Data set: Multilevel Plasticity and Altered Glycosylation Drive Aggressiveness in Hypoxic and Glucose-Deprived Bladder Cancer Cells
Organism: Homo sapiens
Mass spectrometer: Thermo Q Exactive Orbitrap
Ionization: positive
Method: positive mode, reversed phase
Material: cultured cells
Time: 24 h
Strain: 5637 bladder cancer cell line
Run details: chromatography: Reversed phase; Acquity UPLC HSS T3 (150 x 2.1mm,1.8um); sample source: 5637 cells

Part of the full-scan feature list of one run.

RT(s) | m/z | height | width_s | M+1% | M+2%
276 | 168.9804 | 8.2e4 | 56 | - | -
276 | 98.4866 | 7.5e4 | 57 | - | -
276 | 295.9684 | 7.5e4 | 23 | - | -
276 | 281.0946 | 7.5e4 | 10 | - | -
276 | 123.0554 | 6.9e4 | 22 | - | -
276 | 206.1176 | 6.3e4 | 12 | - | -
277 | 277.1282 | 2.4e5 | 6 | - | -
277 | 299.1101 | 1.9e5 | 6 | - | -
277 | 100.0148 | 1.5e5 | 179 | - | -
277 | 299.9228 | 1.4e5 | 257 | - | -
277 | 223.9884 | 1.3e5 | 349 | - | -
277 | 170.1539 | 1.2e5 | 68 | - | -
277 | 318.8864 | 9.9e4 | 179 | - | -
277 | 102.0070 | 8.4e4 | 33 | - | -
277 | 110.0162 | 8.0e4 | 45 | - | -
277 | 288.9065 | 7.0e4 | 31 | - | -
277 | 162.0995 | 6.9e4 | 22 | - | -
279 | 236.1621 | 2.9e5 | 14 | - | -
279 | 165.9829 | 2.4e5 | 270 | - | -
279 | 136.0121 | 1.7e5 | 5 | - | -
279 | 125.9488 | 9.0e4 | 256 | - | -
279 | 134.0967 | 7.9e4 | 43 | - | -
279 | 99.0445 | 7.8e4 | 10 | - | -
279 | 249.1848 | 7.6e4 | 68 | - | -
279 | 125.9911 | 7.2e4 | 16 | - | -
281 | 335.2215 | 1.8e5 | 6 | - | -
281 | 317.2108 | 1.7e5 | 6 | - | -
281 | 370.2586 | 1.7e5 | 6 | - | -
281 | 407.1513 | 1.5e5 | 6 | - | -
281 | 448.1777 | 1.3e5 | 6 | - | -
281 | 99.5128 | 9.2e4 | 76 | - | -
281 | 148.4746 | 9.1e4 | 46 | - | -
282 | 205.9717 | 9.1e4 | 83 | - | -
282 | 140.4883 | 8.5e4 | 41 | - | -
282 | 160.9869 | 7.5e4 | 22 | - | -
284 | 155.9871 | 1.6e5 | 255 | - | -
284 | 251.1253 | 1.5e5 | 14 | - | -
284 | 171.9594 | 1.0e5 | 201 | - | -
285 | 109.0111 | 1.1e5 | 81 | - | -
285 | 146.9614 | 7.7e4 | 15 | - | -
285 | 172.9772 | 6.9e4 | 12 | - | -
285 | 261.8876 | 5.9e4 | 10 | - | -
286 | 116.0022 | 1.0e5 | 347 | - | -
286 | 74.5313 | 1.0e5 | 144 | - | -
286 | 528.4990 | 8.0e4 | 7 | - | -
286 | 126.9556 | 7.3e4 | 30 | - | -
287 | 255.9386 | 2.2e5 | 206 | - | -
287 | 249.9387 | 1.1e5 | 76 | - | -
287 | 167.9820 | 9.3e4 | 78 | - | -
287 | 213.9830 | 8.3e4 | 51 | - | -
287 | 109.0765 | 7.9e4 | 10 | - | -
287 | 156.9943 | 7.2e4 | 27 | - | -
287 | 143.0455 | 7.2e4 | 14 | - | -
287 | 124.0760 | 7.2e4 | 20 | - | -
287 | 127.9540 | 6.8e4 | 21 | - | -
287 | 164.1265 | 5.8e4 | 9 | - | -
289 | 129.9588 | 3.2e5 | 276 | - | -
289 | 165.0511 | 8.1e4 | 9 | - | -
289 | 195.1744 | 6.9e4 | 18 | - | -
290 | 155.0410 | 1.8e5 | 30 | - | -
290 | 141.0508 | 1.4e5 | 374 | - | -
290 | 110.1049 | 7.6e4 | 6 | - | -
290 | 149.0296 | 6.1e4 | 11 | - | -
291 | 286.8918 | 3.7e5 | 300 | - | -
291 | 136.0643 | 2.4e5 | 62 | - | -
291 | 148.9771 | 2.0e5 | 71 | - | -
291 | 110.0512 | 1.2e5 | 275 | - | -
291 | 146.0387 | 9.0e4 | 86 | - | -
291 | 163.4909 | 7.8e4 | 10 | - | -
292 | 135.9805 | 2.2e5 | 14 | - | -
292 | 243.9216 | 1.4e5 | 178 | - | -
292 | 168.0254 | 1.3e5 | 401 | - | -
294 | 290.2688 | 2.2e5 | 7 | - | -
294 | 113.9597 | 1.5e5 | 17 | - | -
294 | 82.0198 | 9.4e4 | 11 | - | -
294 | 177.0912 | 7.8e4 | 22 | - | -
295 | 190.1225 | 8.5e4 | 53 | - | -
296 | 113.9664 | 3.0e5 | 6 | - | -
296 | 92.5229 | 1.5e5 | 145 | - | -
296 | 219.9725 | 1.2e5 | 187 | - | -
296 | 261.1097 | 1.1e5 | 6 | - | -
296 | 179.9856 | 1.0e5 | 219 | - | -
296 | 186.2217 | 7.5e4 | 9 | - | -
296 | 188.1434 | 6.2e4 | 19 | - | -
297 | 98.5156 | 9.1e4 | 11 | - | -
297 | 104.0091 | 7.6e4 | 6 | - | -
297 | 105.0339 | 7.5e4 | 37 | - | -
298 | 142.9763 | 2.9e5 | 234 | - | -
298 | 199.1805 | 2.0e5 | 11 | - | -
298 | 113.9317 | 1.7e5 | 105 | - | -
298 | 154.9388 | 1.7e5 | 110 | - | -
298 | 198.9784 | 1.3e5 | 199 | - | -
298 | 111.5412 | 9.0e4 | 42 | - | -
300 | 267.0789 | 2.1e5 | 6 | - | -
300 | 302.1443 | 1.8e5 | 181 | - | -
300 | 182.9766 | 9.7e4 | 27 | - | -
300 | 110.0162 | 8.7e4 | 14 | - | -
300 | 281.0945 | 8.5e4 | 25 | - | -
300 | 102.0397 | 8.2e4 | 12 | - | -
300 | 125.9815 | 8.2e4 | 7 | - | -
300 | 179.0719 | 8.2e4 | 71 | - | -
300 | 379.0836 | 7.4e4 | 27 | - | -
300 | 156.9944 | 6.9e4 | 7 | - | -
300 | 114.0979 | 6.2e4 | 7 | - | -
301 | 196.0169 | 3.5e5 | 243 | - | -
301 | 153.9984 | 6.4e4 | 12 | - | -
302 | 83.0382 | 1.8e5 | 386 | - | -
302 | 120.5279 | 1.4e5 | 104 | - | -
302 | 197.0372 | 1.2e5 | 226 | - | -
302 | 209.1537 | 1.1e5 | 17 | - | -
302 | 258.0648 | 1.1e5 | 167 | - | -
302 | 89.0604 | 9.3e4 | 50 | - | -
302 | 136.0385 | 7.5e4 | 6 | - | -
302 | 149.0296 | 6.8e4 | 15 | - | -
302 | 225.1095 | 6.5e4 | 32 | - | -
304 | 232.9675 | 1.3e5 | 223 | - | -
304 | 401.8740 | 8.1e4 | 16 | - | -
304 | 130.0434 | 6.9e4 | 16 | - | -
304 | 288.9064 | 6.6e4 | 11 | - | -
304 | 164.1264 | 6.4e4 | 9 | - | -
304 | 141.1273 | 6.4e4 | 6 | - | -
305 | 129.9792 | 3.2e5 | 370 | - | -
305 | 417.8464 | 1.5e5 | 133 | - | -
305 | 117.9598 | 7.2e4 | 14 | - | -
305 | 159.1168 | 6.4e4 | 10 | - | -
306 | 244.2634 | 1.8e5 | 19 | - | -
306 | 154.9966 | 1.7e5 | 308 | - | -
306 | 289.9269 | 8.4e4 | 48 | - | -
306 | 110.1049 | 6.7e4 | 7 | - | -
307 | 113.9568 | 2.2e5 | 40 | - | -
307 | 128.5140 | 1.3e5 | 139 | - | -
307 | 131.0858 | 8.6e4 | 10 | - | -
308 | 136.0296 | 3.6e5 | 15 | - | -
308 | 155.0001 | 2.4e5 | 24 | - | -
308 | 296.9647 | 1.6e5 | 167 | - | -
308 | 101.9848 | 8.9e4 | 78 | - | -
308 | 168.9805 | 8.1e4 | 16 | - | -
308 | 108.0448 | 7.8e4 | 72 | - | -
308 | 183.1380 | 7.2e4 | 35 | - | -
308 | 109.0765 | 6.4e4 | 19 | - | -
310 | 178.9908 | 1.8e5 | 281 | - | -
310 | 110.0269 | 1.7e5 | 22 | - | -
310 | 125.9944 | 1.3e5 | 36 | - | -
310 | 148.4746 | 1.0e5 | 25 | - | -
310 | 98.5173 | 9.4e4 | 17 | - | -
310 | 83.0153 | 9.1e4 | 300 | - | -
310 | 141.9681 | 7.7e4 | 19 | - | -
310 | 117.0913 | 7.5e4 | 14 | - | -
310 | 163.4910 | 7.4e4 | 21 | - | -
311 | 153.0329 | 3.0e5 | 392 | - | -
311 | 155.0416 | 1.6e5 | 97 | - | -
311 | 113.9966 | 1.6e5 | 102 | - | -
311 | 179.1431 | 1.3e5 | 16 | - | -
311 | 256.2634 | 1.2e5 | 7 | - | -
311 | 123.0555 | 7.6e4 | 27 | - | -
312 | 166.9908 | 1.3e5 | 235 | - | -
312 | 102.0068 | 8.3e4 | 7 | - | -
313 | 240.0995 | 1.8e5 | 7 | - | -
313 | 115.9641 | 1.4e5 | 11 | - | -
313 | 179.1179 | 1.0e5 | 343 | - | -
313 | 537.1659 | 8.9e4 | 79 | - | -
315 | 184.0732 | 1.3e5 | 6 | - | -
315 | 175.1482 | 1.3e5 | 19 | - | -
315 | 102.0396 | 1.2e5 | 16 | - | -
315 | 167.0703 | 6.4e4 | 11 | - | -
316 | 183.9855 | 1.6e5 | 192 | - | -
316 | 83.0395 | 1.2e5 | 117 | - | -
316 | 136.0047 | 1.0e5 | 11 | - | -
316 | 167.9820 | 8.0e4 | 12 | - | -
316 | 174.6018 | 7.8e4 | 9 | - | -
316 | 98.4865 | 6.3e4 | 11 | - | -
317 | 193.1588 | 2.3e5 | 16 | - | -
317 | 113.9715 | 2.1e5 | 29 | - | -
317 | 195.9936 | 1.8e5 | 272 | - | -
317 | 234.2039 | 1.8e5 | 12 | - | -
317 | 296.9714 | 1.1e5 | 92 | - | -
317 | 143.0300 | 8.5e4 | 27 | - | -
317 | 90.5216 | 8.0e4 | 10 | - | -
317 | 99.5129 | 7.9e4 | 7 | - | -
318 | 214.2530 | 2.0e5 | 10 | - | -
318 | 211.1693 | 1.8e5 | 16 | - | -
318 | 242.2841 | 1.8e5 | 9 | - | -
318 | 126.0241 | 9.1e4 | 175 | - | -
318 | 139.0753 | 8.0e4 | 34 | - | -
320 | 82.0230 | 3.4e5 | 318 | - | -
320 | 113.9578 | 2.5e5 | 22 | - | -
320 | 154.9803 | 2.5e5 | 21 | - | -
320 | 181.1223 | 1.6e5 | 81 | - | -
320 | 239.1642 | 1.4e5 | 8 | - | -
320 | 215.1252 | 9.9e4 | 43 | - | -
320 | 211.1330 | 9.4e4 | 28 | - | -
320 | 200.0831 | 8.8e4 | 9 | - | -
320 | 149.0132 | 8.5e4 | 10 | - | -
320 | 127.9540 | 7.3e4 | 11 | - | -
321 | 170.9851 | 2.4e5 | 243 | - | -
321 | 110.0138 | 1.9e5 | 118 | - | -
321 | 182.9709 | 1.3e5 | 78 | - | -
321 | 98.5070 | 1.1e5 | 123 | - | -
321 | 114.0849 | 9.3e4 | 16 | - | -
321 | 167.0007 | 8.8e4 | 10 | - | -
321 | 125.9913 | 7.2e4 | 5 | - | -
322 | 136.0117 | 3.3e5 | 30 | - | -
322 | 154.9784 | 2.2e5 | 40 | - | -
322 | 190.1590 | 8.6e4 | 5 | - | -
323 | 102.0399 | 1.3e5 | 19 | - | -
323 | 90.5314 | 8.2e4 | 20 | - | -
323 | 195.1743 | 7.0e4 | 26 | - | -
325 | 82.0658 | 2.0e5 | 388 | - | -
326 | 466.7386 | 3.6e5 | 5 | - | -
326 | 288.6282 | 3.4e5 | 9 | - | -
326 | 451.2618 | 3.0e5 | 6 | 52 | -
326 | 478.2346 | 2.9e5 | 5 | - | -
326 | 539.2056 | 2.8e5 | 5 | - | -
326 | 261.1453 | 2.8e5 | 6 | - | -
326 | 317.5790 | 2.7e5 | 9 | - | -
326 | 446.2853 | 2.4e5 | 5 | - | -
326 | 324.4759 | 2.4e5 | 6 | - | -
326 | 309.5928 | 2.2e5 | 9 | - | -
326 | 493.6979 | 1.7e5 | 5 | - | -
326 | 452.2555 | 1.6e5 | 6 | - | -
326 | 319.1514 | 1.6e5 | 5 | - | -
326 | 272.6534 | 1.5e5 | 8 | - | -
326 | 280.6422 | 1.5e5 | 5 | - | -
326 | 508.2523 | 1.4e5 | 8 | - | -
326 | 262.1254 | 1.2e5 | 6 | - | -
326 | 478.7242 | 1.1e5 | 5 | - | -
326 | 297.5638 | 1.0e5 | 6 | - | -
326 | 277.5912 | 9.3e4 | 6 | - | -
326 | 183.1745 | 8.4e4 | 6 | - | -
327 | 248.6210 | 3.4e5 | 9 | - | -
327 | 302.1039 | 3.1e5 | 10 | - | -
327 | 136.0644 | 2.2e5 | 8 | - | -
327 | 269.6052 | 1.9e5 | 8 | - | -
327 | 184.0732 | 1.5e5 | 8 | - | -
327 | 298.1045 | 1.5e5 | 9 | - | -
327 | 312.0291 | 1.4e5 | 6 | - | -
327 | 269.1340 | 1.4e5 | 8 | - | -
327 | 241.6121 | 1.4e5 | 8 | - | -
327 | 317.0801 | 1.3e5 | 6 | - | -
327 | 247.1033 | 1.3e5 | 5 | - | -
327 | 624.1535 | 1.3e5 | 8 | - | -
327 | 560.2223 | 1.0e5 | 5 | - | -
327 | 229.0682 | 9.8e4 | 11 | - | -
328 | 348.5457 | 2.0e5 | 10 | - | -
328 | 273.6030 | 7.1e4 | 6 | - | -
328 | 91.0251 | 7.0e4 | 10 | - | -
328 | 237.1848 | 6.9e4 | 15 | - | -
331 | 272.2219 | 2.6e5 | 7 | - | -
331 | 254.2114 | 2.3e5 | 7 | - | -
331 | 528.4984 | 1.4e5 | 11 | - | -
331 | 125.9933 | 1.4e5 | 46 | - | -
331 | 294.1163 | 1.2e5 | 8 | - | -
331 | 129.1275 | 7.3e4 | 38 | - | -
333 | 207.1744 | 2.1e5 | 16 | - | -
333 | 439.3529 | 1.3e5 | 6 | - | -
333 | 223.1692 | 1.2e5 | 30 | - | -
333 | 137.0001 | 1.1e5 | 211 | - | -
333 | 164.1071 | 6.7e4 | 14 | - | -
335 | 135.9800 | 2.1e5 | 22 | - | -
335 | 258.8970 | 9.8e4 | 63 | - | -
335 | 144.0236 | 6.9e4 | 12 | - | -
336 | 110.0277 | 1.4e5 | 14 | - | -
337 | 138.0279 | 1.1e5 | 474 | - | -
337 | 276.8966 | 8.2e4 | 34 | - | -
337 | 128.5140 | 7.9e4 | 5 | - | -
337 | 179.1431 | 6.2e4 | 9 | - | -
338 | 266.2324 | 3.6e5 | 9 | - | -
338 | 182.9918 | 1.9e5 | 315 | - | -
338 | 287.1616 | 1.3e5 | 6 | - | -
338 | 255.2141 | 1.2e5 | 6 | - | -
338 | 117.0913 | 1.1e5 | 31 | - | -
338 | 154.4858 | 1.0e5 | 63 | - | -
338 | 401.8742 | 9.3e4 | 60 | - | -
338 | 225.1095 | 8.6e4 | 60 | - | -
338 | 103.0323 | 8.6e4 | 12 | - | -
338 | 83.0862 | 7.6e4 | 21 | - | -
338 | 174.1151 | 6.3e4 | 9 | - | -
340 | 115.1120 | 2.2e5 | 11 | - | -
340 | 120.5279 | 1.3e5 | 113 | - | -
340 | 102.0619 | 8.1e4 | 77 | - | -
340 | 166.0226 | 8.1e4 | 11 | - | -
340 | 139.0753 | 8.1e4 | 76 | - | -
340 | 318.1180 | 7.0e4 | 16 | - | -
340 | 105.0339 | 6.2e4 | 9 | - | -
341 | 153.0110 | 1.4e5 | 215 | - | -
341 | 326.9208 | 1.2e5 | 109 | - | -
341 | 233.9666 | 1.0e5 | 60 | - | -
341 | 241.0682 | 8.9e4 | 24 | - | -
341 | 156.1383 | 8.5e4 | 27 | - | -
341 | 318.8864 | 7.7e4 | 17 | - | -
341 | 204.0003 | 7.3e4 | 21 | - | -
341 | 148.4745 | 7.2e4 | 11 | - | -
341 | 153.9827 | 6.7e4 | 9 | - | -
342 | 136.0127 | 3.7e5 | 59 | - | -
342 | 243.9216 | 1.2e5 | 102 | - | -
342 | 77.9994 | 1.1e5 | 58 | - | -
342 | 215.1252 | 8.9e4 | 62 | - | -
342 | 289.9268 | 8.0e4 | 11 | - | -
342 | 141.9491 | 7.5e4 | 41 | - | -
342 | 127.9804 | 6.5e4 | 14 | - | -
343 | 417.8464 | 1.3e5 | 65 | - | -
343 | 113.9598 | 1.2e5 | 67 | - | -
343 | 297.9256 | 7.5e4 | 25 | - | -
343 | 281.1651 | 7.2e4 | 21 | - | -
343 | 168.0103 | 5.9e4 | 19 | - | -
345 | 214.9176 | 2.2e5 | 182 | - | -
345 | 163.9907 | 1.4e5 | 185 | - | -
345 | 200.0832 | 1.0e5 | 65 | - | -
345 | 79.0186 | 1.0e5 | 41 | - | -
345 | 299.9131 | 9.7e4 | 63 | - | -
345 | 390.3575 | 8.3e4 | 6 | - | -
345 | 127.9820 | 8.0e4 | 14 | - | -
345 | 111.0099 | 8.0e4 | 156 | - | -
345 | 109.0111 | 7.5e4 | 38 | - | -
345 | 91.0548 | 6.3e4 | 11 | - | -
346 | 113.9703 | 2.8e5 | 38 | - | -
346 | 171.1380 | 2.8e5 | 14 | - | -
346 | 155.0001 | 2.7e5 | 33 | - | -
346 | 110.0266 | 1.9e5 | 53 | - | -
346 | 182.9989 | 1.3e5 | 98 | - | -
346 | 269.9211 | 1.2e5 | 96 | - | -
346 | 329.9329 | 1.1e5 | 110 | - | -
346 | 98.5180 | 1.0e5 | 82 | - | -
346 | 205.9717 | 8.8e4 | 29 | - | -
346 | 285.8939 | 8.8e4 | 62 | - | -
346 | 177.0912 | 7.2e4 | 24 | - | -
346 | 167.9820 | 6.8e4 | 16 | - | -
346 | 102.0304 | 6.3e4 | 20 | - | -
347 | 299.1827 | 1.2e5 | 6 | - | -
347 | 90.0920 | 9.5e4 | 191 | - | -
347 | 399.7695 | 8.3e4 | 9 | - | -
347 | 158.9488 | 8.3e4 | 30 | - | -
348 | 157.0834 | 1.1e5 | 191 | - | -
348 | 183.0005 | 1.1e5 | 26 | - | -
348 | 110.0162 | 8.8e4 | 50 | - | -
348 | 102.9708 | 8.6e4 | 30 | - | -
348 | 125.9815 | 7.6e4 | 28 | - | -
348 | 166.9550 | 7.1e4 | 27 | - | -
348 | 163.4909 | 7.0e4 | 19 | - | -
350 | 265.1222 | 2.7e5 | 8 | - | -
350 | 115.9643 | 1.7e5 | 15 | - | -
350 | 280.0977 | 1.5e5 | 8 | - | -
350 | 272.9198 | 1.0e5 | 67 | - | -
350 | 240.0680 | 8.8e4 | 6 | - | -
350 | 125.9912 | 7.7e4 | 43 | - | -
350 | 130.0434 | 6.3e4 | 19 | - | -
351 | 125.9949 | 1.5e5 | 39 | - | -
351 | 110.0244 | 1.5e5 | 41 | - | -
351 | 134.0967 | 8.1e4 | 5 | - | -
351 | 183.1380 | 7.5e4 | 6 | - | -
351 | 174.1409 | 6.9e4 | 23 | - | -
352 | 317.1149 | 3.1e5 | 64 | - | -
352 | 110.0155 | 1.3e5 | 33 | - | -
352 | 141.9647 | 8.4e4 | 68 | - | -
352 | 164.1072 | 8.2e4 | 21 | - | -
352 | 89.0604 | 8.0e4 | 31 | - | -
352 | 162.9737 | 6.0e4 | 9 | - | -
353 | 90.0090 | 2.9e5 | 13 | - | -
353 | 171.0057 | 1.8e5 | 289 | - | -
353 | 190.1590 | 9.3e4 | 63 | - | -
353 | 127.9820 | 6.3e4 | 6 | - | -
355 | 208.0394 | 2.7e5 | 261 | - | -
355 | 224.0117 | 1.5e5 | 179 | - | -
355 | 213.9829 | 8.2e4 | 20 | - | -
355 | 308.1853 | 7.4e4 | 5 | - | -
355 | 103.0324 | 6.4e4 | 11 | - | -
356 | 155.0024 | 2.4e5 | 38 | - | -
356 | 113.9717 | 1.8e5 | 36 | - | -
356 | 102.0409 | 1.2e5 | 20 | - | -
356 | 123.0488 | 8.9e4 | 39 | - | -
356 | 211.1692 | 7.6e4 | 11 | - | -
356 | 413.2665 | 6.7e4 | 13 | - | -
357 | 136.0313 | 3.5e5 | 73 | - | -
357 | 83.0395 | 1.0e5 | 145 | - | -
358 | 250.1778 | 1.6e5 | 10 | - | -
358 | 300.2896 | 1.5e5 | 8 | - | -
358 | 266.1515 | 1.1e5 | 8 | - | -
358 | 253.1798 | 7.4e4 | 39 | - | -
358 | 98.4865 | 5.8e4 | 13 | - | -
360 | 113.9595 | 1.9e5 | 65 | - | -
360 | 110.0278 | 1.6e5 | 21 | - | -
360 | 125.9801 | 1.2e5 | 30 | - | -
361 | 90.0089 | 2.8e5 | 5 | - | -
361 | 135.9804 | 2.0e5 | 18 | - | -
362 | 115.9641 | 1.9e5 | 10 | - | -
362 | 284.2947 | 1.3e5 | 10 | - | -
362 | 144.0207 | 1.2e5 | 6 | - | -
362 | 407.7558 | 8.2e4 | 16 | - | -
362 | 211.1330 | 7.8e4 | 19 | - | -
362 | 195.1744 | 7.5e4 | 23 | - | -
364 | 155.5286 | 3.6e5 | 9 | - | -
364 | 163.5148 | 3.0e5 | 8 | - | -
364 | 154.9805 | 2.2e5 | 10 | - | -
364 | 147.5398 | 1.9e5 | 8 | - | -
364 | 348.0753 | 1.7e5 | 8 | - | -
364 | 179.5396 | 1.4e5 | 9 | - | -
364 | 192.5653 | 1.4e5 | 8 | - | -
364 | 135.0155 | 1.2e5 | 6 | - | -
364 | 126.0055 | 1.0e5 | 178 | - | -
364 | 181.0571 | 9.9e4 | 6 | - | -
